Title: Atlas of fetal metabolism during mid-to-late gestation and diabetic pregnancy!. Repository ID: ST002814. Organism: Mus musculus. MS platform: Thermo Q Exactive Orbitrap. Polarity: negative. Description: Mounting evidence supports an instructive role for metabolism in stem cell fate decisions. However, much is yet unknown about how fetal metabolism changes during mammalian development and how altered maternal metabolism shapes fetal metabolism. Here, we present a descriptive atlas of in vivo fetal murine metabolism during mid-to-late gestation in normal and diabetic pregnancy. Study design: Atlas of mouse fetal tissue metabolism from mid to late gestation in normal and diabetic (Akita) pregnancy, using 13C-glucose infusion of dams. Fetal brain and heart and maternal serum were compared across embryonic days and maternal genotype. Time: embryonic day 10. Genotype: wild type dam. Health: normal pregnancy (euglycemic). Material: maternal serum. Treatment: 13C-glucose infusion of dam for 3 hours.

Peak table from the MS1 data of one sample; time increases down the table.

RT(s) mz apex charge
829 380.8310 2.5e4 -
829 276.8463 2.5e4 -
829 322.8466 2.3e4 -
829 342.8633 2.3e4 -
829 240.8946 2.1e4 -
829 471.9590 2.0e4 -
829 402.8130 1.6e4 -
829 298.8281 1.6e4 -
829 400.8240 1.4e4 -
829 280.8590 1.4e4 -
829 190.9496 1.3e4 -
829 388.8181 1.3e4 -
829 493.9409 1.1e4 -
833 182.9905 8.9e4 -
833 182.9329 4.3e4 -
833 198.9073 3.1e4 -
833 316.8676 1.7e4 -
833 270.9242 1.5e4 -
833 330.9004 1.5e4 -
833 372.9689 1.5e4 -
833 191.0474 1.5e4 -
833 492.8610 1.2e4 -
833 295.9955 1.2e4 -
833 341.9978 1.2e4 -
836 174.9454 1.2e5 -
836 336.8969 8.0e4 -
836 96.9585 7.9e4 -
836 252.9231 6.2e4 -
836 184.8923 2.6e4 -
836 190.9481 1.3e4 -
836 312.8900 1.0e4 -
840 340.8383 2.6e5 -
840 158.9237 2.0e5 -
840 362.8204 8.8e4 -
840 182.8962 8.1e4 -
840 438.8148 3.0e4 -
840 384.8022 2.6e4 -
840 551.9251 2.5e4 -
840 234.9124 2.3e4 -
840 320.8609 1.9e4 -
